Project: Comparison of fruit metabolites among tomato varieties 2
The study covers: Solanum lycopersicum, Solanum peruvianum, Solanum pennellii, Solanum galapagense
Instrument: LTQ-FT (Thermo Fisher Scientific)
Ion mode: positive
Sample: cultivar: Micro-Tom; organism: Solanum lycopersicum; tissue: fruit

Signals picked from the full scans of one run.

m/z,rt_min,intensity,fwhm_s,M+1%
810.398,33.88,3.6e4,94,-
810.433,33.88,1.2e4,32,-
756.555,33.92,1.3e4,97,-
198.185,33.92,1.1e4,29,-
271.188,33.98,4.9e4,8,-
250.209,33.98,3.0e4,8,-
280.248,33.98,2.2e4,10,-
239.212,33.98,1.4e4,48,-
810.880,33.98,9.4e3,26,-
1123.643,33.98,7.8e3,12,-
387.179,34.02,7.6e4,7,-
404.207,34.02,5.6e4,7,-
327.336,34.02,4.4e4,5,-
294.264,34.02,3.0e4,8,-
142.098,34.02,2.9e4,10,-
266.229,34.02,1.8e4,10,-
541.616,34.02,1.0e4,22,-
697.481,34.02,9.2e3,40,-
609.241,34.02,5.2e3,28,-
376.024,34.02,4.7e3,20,-
287.162,34.04,2.5e4,9,-
713.511,34.07,5.6e4,8,-
143.118,34.07,8.0e3,16,-
404.207,34.10,7.7e4,8,-
790.381,34.10,5.9e4,10,43
995.456,34.10,4.5e4,13,57
285.134,34.10,2.1e4,8,-
308.001,34.10,1.7e4,17,-
652.407,34.10,1.6e4,10,-
336.274,34.10,1.2e4,24,-
541.617,34.10,7.9e3,12,-
1141.658,34.10,7.0e3,14,-
762.212,34.12,5.1e4,15,35
287.162,34.12,3.1e4,10,-
811.311,34.12,2.5e4,12,55
404.202,34.12,1.5e4,15,-
766.207,34.12,1.4e4,13,-
996.432,34.12,7.3e3,13,-
271.188,34.15,7.6e4,12,-
294.264,34.15,4.1e4,15,-
280.248,34.15,3.4e4,12,-
249.208,34.15,3.1e4,8,-
142.098,34.15,2.8e4,14,-
249.210,34.15,1.1e4,20,-
541.275,34.15,9.3e3,25,-
764.193,34.15,9.0e3,8,-
810.212,34.15,4.7e3,14,-
266.227,34.15,4.6e3,10,-
271.185,34.18,6.7e3,20,-
267.237,34.21,3.7e4,10,-
381.036,34.21,2.0e4,40,-
545.944,34.21,1.4e4,27,-
540.938,34.24,1.1e4,24,-
272.192,34.24,8.8e3,15,-
811.439,34.24,5.5e3,10,-
379.039,34.27,6.8e4,19,-
266.235,34.27,2.6e4,10,-
1081.537,34.30,3.3e4,9,53
610.295,34.30,1.0e4,70,-
142.097,34.32,3.1e4,17,-
308.001,34.32,1.6e4,94,-
377.041,34.47,6.5e4,34,-
1123.642,34.47,1.2e4,14,-
380.041,34.47,1.1e4,22,-
861.359,34.50,6.3e4,15,55
253.079,34.50,4.7e4,12,-
610.211,34.50,1.8e4,16,-
377.036,34.50,1.6e4,14,-
379.035,34.50,1.2e4,78,-
142.098,34.52,3.1e4,16,-
253.093,34.52,1.3e4,14,-
309.998,34.55,1.8e4,63,-
142.097,34.61,3.1e4,7,-
266.233,34.64,6.3e4,10,-
379.039,34.67,7.2e4,56,-
266.233,34.70,5.6e4,9,-
236.184,34.70,5.1e4,18,-
541.274,34.70,8.7e3,33,-
236.177,34.73,4.2e3,14,-
381.036,34.79,2.1e4,20,-
540.604,34.79,2.0e4,278,-
810.936,34.79,1.2e4,150,-
280.248,34.79,6.3e3,10,-
610.303,34.79,5.6e3,19,-
235.174,34.83,4.5e3,27,-
761.572,34.83,4.4e3,19,-
810.398,34.86,3.0e4,32,-
812.419,34.86,8.4e3,56,-
1101.731,34.86,7.5e3,26,-
378.047,34.86,6.3e3,12,-
235.178,34.90,3.3e4,32,-
309.998,34.90,1.4e4,12,-
697.480,34.90,1.0e4,25,-
833.520,34.90,8.9e3,18,-
819.414,34.90,7.3e3,24,-
540.956,34.90,6.9e3,36,-
353.353,34.93,1.9e4,10,-
269.808,34.93,7.6e3,32,-
236.184,34.96,6.1e4,22,10
382.029,34.96,1.6e4,66,-
539.621,35.00,1.1e4,34,-
814.560,35.00,7.7e3,38,-
266.230,35.00,6.4e3,39,-
609.310,35.00,4.2e3,10,-
468.262,35.03,2.0e4,12,-
1107.555,35.03,1.6e4,8,-
545.945,35.03,1.2e4,101,-
662.367,35.03,8.6e3,24,-
674.439,35.03,4.8e3,14,-
810.434,35.06,1.4e4,71,-
198.185,35.06,1.1e4,101,-
359.744,35.10,8.8e3,47,-
378.020,35.10,4.2e3,18,-
381.036,35.13,1.8e4,20,-
810.449,35.13,8.1e3,49,-
784.586,35.13,6.9e3,22,-
811.381,35.13,6.4e3,26,-
380.041,35.13,6.0e3,32,-
818.915,35.16,1.3e4,81,-
834.409,35.16,6.9e3,14,-
142.098,35.20,2.4e4,34,-
239.212,35.20,1.0e4,26,-
539.609,35.20,9.7e3,16,-
266.233,35.23,5.2e4,10,-
1123.641,35.23,5.1e3,16,-
266.233,35.33,4.8e4,8,-
271.188,35.33,8.7e3,19,-
810.950,35.33,4.1e3,22,-
379.039,35.37,6.8e4,39,-
810.398,35.44,2.9e4,19,-
541.616,35.44,1.3e4,14,-
760.570,35.44,9.4e3,16,-
311.995,35.44,6.2e3,19,-
609.240,35.44,6.0e3,49,-
327.272,35.44,5.0e3,10,-
253.086,35.47,3.2e4,23,-
142.098,35.47,2.5e4,12,-
269.814,35.47,9.0e3,18,-
143.060,35.47,6.5e3,49,-
266.233,35.51,5.0e4,14,-
762.592,35.51,6.3e3,29,-
381.036,35.54,2.0e4,23,-
239.212,35.54,1.1e4,45,-
236.178,35.54,4.5e3,14,-
254.089,35.58,7.0e3,25,-
249.206,35.61,5.0e4,33,-
546.279,35.61,1.3e4,14,-
541.274,35.61,7.0e3,25,-
1123.642,35.61,6.5e3,17,-
236.184,35.64,6.2e4,12,-
607.348,35.64,1.8e4,35,33
271.188,35.64,9.2e3,21,-
760.603,35.64,4.4e3,12,-
309.998,35.68,1.7e4,54,-
470.357,35.68,1.4e4,96,-
625.359,35.68,1.4e4,45,-
610.212,35.68,1.0e4,23,-
814.560,35.68,8.1e3,29,-
266.233,35.71,3.8e4,17,-
757.559,35.71,8.5e3,21,-
376.023,35.71,6.0e3,39,-
609.241,35.71,5.5e3,18,-
142.098,35.75,2.4e4,21,-
359.749,35.75,1.1e4,81,-
810.881,35.78,9.5e3,21,-
660.396,35.78,9.2e3,31,-
381.036,35.82,2.3e4,26,-
236.184,35.85,6.1e4,18,-
1118.687,35.85,7.7e3,91,-
377.043,35.89,6.4e4,14,12
266.233,35.89,4.1e4,10,-
518.325,35.95,5.7e4,12,34
540.956,35.95,1.0e4,12,-
782.552,35.95,6.8e3,16,-
266.233,35.98,4.2e4,58,-
253.086,35.98,2.2e4,38,-
249.206,36.02,3.8e4,14,19
382.030,36.02,1.6e4,104,-
539.615,36.02,1.1e4,14,-
810.372,36.02,7.9e3,18,53
760.511,36.02,5.2e3,10,-
540.627,36.02,4.7e3,14,-
379.039,36.05,6.7e4,16,-
778.557,36.05,5.0e3,15,-
810.603,36.05,4.5e3,14,-
541.615,36.08,1.1e4,56,-
143.118,36.08,8.7e3,48,-
610.213,36.08,6.6e3,80,-
762.593,36.08,6.5e3,10,-
610.303,36.12,6.6e3,24,-
461.747,36.15,5.2e4,9,-
329.005,36.15,3.2e4,6,-
811.401,36.15,1.0e4,10,-
758.588,36.15,4.6e3,20,-
811.437,36.18,8.9e3,40,-
757.558,36.18,8.9e3,23,-
1141.662,36.18,7.7e3,22,-
551.853,36.18,6.0e3,19,-
380.037,36.21,1.2e4,26,-
1101.732,36.21,6.7e3,28,-
